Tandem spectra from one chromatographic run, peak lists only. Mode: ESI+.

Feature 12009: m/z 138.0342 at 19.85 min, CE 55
54.057 (29); 56.966 (33); 95.050 (46); 95.086 (37); 114.971 (100); 115.971 (44); 128.051 (28)

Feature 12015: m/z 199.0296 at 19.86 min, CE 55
74.097 (7); 97.008 (16); 106.992 (6); 125.003 (8); 156.975 (10); 174.985 (100); 175.985 (9); 176.014 (9); 176.982 (6)

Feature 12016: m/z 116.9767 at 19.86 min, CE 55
55.019 (4); 56.014 (5); 58.066 (20); 59.074 (28); 60.009 (4); 70.030 (5); 70.066 (6); 74.938 (4); 78.998 (19); 88.040 (12); 97.008 (100)

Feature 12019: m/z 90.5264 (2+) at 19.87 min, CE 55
56.966 (20); 65.039 (5); 68.953 (100); 71.930 (5); 72.938 (13); 87.005 (16); 98.513 (5); 108.959 (5); 113.964 (54); 115.965 (5); 131.974 (21); 154.991 (6)

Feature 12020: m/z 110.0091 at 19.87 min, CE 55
67.055 (8); 67.953 (4); 68.953 (100); 68.983 (7); 81.071 (5); 86.993 (22); 100.025 (32); 105.004 (79); 106.005 (4)

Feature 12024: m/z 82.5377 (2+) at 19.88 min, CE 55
55.055 (6); 56.050 (6); 56.966 (32); 59.522 (5); 62.025 (7); 67.511 (7); 71.030 (100); 71.530 (8); 72.029 (12); 76.516 (4); 80.035 (24); 82.538 (20); 91.543 (4); 100.025 (27); 118.035 (7); 121.958 (4)

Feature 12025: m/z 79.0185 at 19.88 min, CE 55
56.966 (100); 58.505 (6); 60.987 (20); 67.511 (12); 72.938 (5); 76.516 (15); 79.019 (5)

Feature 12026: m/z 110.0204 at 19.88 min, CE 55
67.055 (12); 67.952 (10); 68.953 (100); 68.983 (8); 81.071 (5); 82.014 (4); 86.993 (28); 97.008 (6); 100.025 (38); 105.004 (68); 106.004 (6)

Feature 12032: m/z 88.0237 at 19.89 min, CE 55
67.952 (100)

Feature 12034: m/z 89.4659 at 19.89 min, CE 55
56.966 (5); 60.959 (4); 67.952 (8); 68.953 (100); 72.045 (6); 72.938 (10); 87.005 (18)

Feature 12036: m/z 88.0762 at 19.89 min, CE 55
60.958 (1); 67.953 (1); 70.066 (1); 88.076 (100)

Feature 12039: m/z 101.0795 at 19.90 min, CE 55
58.030 (10); 60.987 (10); 69.034 (5); 78.998 (31); 97.008 (100); 101.080 (15)

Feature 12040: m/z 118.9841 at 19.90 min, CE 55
58.066 (100); 59.074 (86); 78.998 (10); 91.055 (44); 97.008 (47); 102.014 (5)

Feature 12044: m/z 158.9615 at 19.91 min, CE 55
78.998 (41); 97.008 (100); 106.992 (36); 120.024 (8); 125.003 (53)

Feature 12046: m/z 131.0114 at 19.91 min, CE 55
71.930 (5); 78.998 (20); 97.008 (100); 120.024 (26)

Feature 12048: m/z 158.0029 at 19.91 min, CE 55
78.998 (37); 97.008 (100); 106.992 (41); 120.024 (6); 125.003 (59)

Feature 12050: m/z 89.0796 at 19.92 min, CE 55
60.958 (5); 67.953 (18); 68.953 (100); 72.045 (8); 72.938 (9); 87.005 (14); 89.080 (49)

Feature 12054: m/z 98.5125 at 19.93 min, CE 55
56.943 (9); 56.966 (63); 68.953 (100); 70.066 (4); 72.938 (18); 81.071 (7); 87.005 (11); 90.948 (5)

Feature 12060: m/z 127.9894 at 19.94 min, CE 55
55.935 (44); 65.901 (33); 65.903 (35); 69.935 (38); 85.052 (38); 97.008 (32); 102.095 (34); 110.024 (39); 118.035 (100); 124.019 (41)

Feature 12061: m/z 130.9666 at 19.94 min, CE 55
60.987 (7); 78.998 (23); 97.008 (100); 120.024 (22)

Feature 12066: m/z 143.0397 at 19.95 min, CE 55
56.943 (7); 60.987 (12); 65.960 (7); 65.972 (7); 78.998 (46); 84.960 (16); 97.008 (97); 99.024 (6); 102.014 (14); 120.024 (100); 138.035 (31); 143.040 (9)

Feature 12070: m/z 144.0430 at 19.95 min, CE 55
56.966 (6); 60.987 (7); 62.930 (57); 78.998 (26); 84.960 (61); 97.008 (100); 102.013 (6); 102.894 (8); 102.971 (11); 103.956 (7); 116.002 (5); 120.024 (64); 121.008 (9); 121.027 (5); 121.966 (72); 122.019 (13); 134.013 (5); 138.034 (26); 139.018 (8)

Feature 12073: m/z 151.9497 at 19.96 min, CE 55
68.983 (7); 82.014 (5); 84.944 (15); 86.993 (11); 97.008 (13); 100.025 (28); 100.939 (10); 105.004 (21); 105.071 (4); 107.086 (5); 107.960 (100); 108.961 (6); 118.035 (7); 128.020 (15); 128.934 (4); 128.987 (6); 146.030 (5)

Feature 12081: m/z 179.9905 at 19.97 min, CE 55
95.061 (4); 137.082 (6); 152.062 (14); 153.070 (31); 178.078 (100)

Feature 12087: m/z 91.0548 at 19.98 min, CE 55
55.070 (2); 65.039 (19); 66.021 (2); 79.022 (5); 91.055 (100)

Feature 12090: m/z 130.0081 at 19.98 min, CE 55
86.006 (41); 88.076 (68); 88.113 (100); 90.085 (30); 93.916 (30); 103.055 (80)

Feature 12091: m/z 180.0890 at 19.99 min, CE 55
95.061 (4); 152.062 (44); 153.070 (100); 178.078 (94); 180.089 (23)

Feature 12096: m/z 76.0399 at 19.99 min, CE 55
51.024 (4); 56.607 (4); 57.034 (11); 58.030 (31); 58.599 (3); 60.539 (4); 60.824 (4); 60.917 (4); 76.040 (100)

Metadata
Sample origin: Bacteroides thetaiotaomicron
MS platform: Thermo Q-Exactive HF
Material: microbial cells
Time: 24 h
Strain: ATCC 29148
Treatment: 13C-labelled inulin tracer
Method: Fmoc-derivatization-LC-HRMS
This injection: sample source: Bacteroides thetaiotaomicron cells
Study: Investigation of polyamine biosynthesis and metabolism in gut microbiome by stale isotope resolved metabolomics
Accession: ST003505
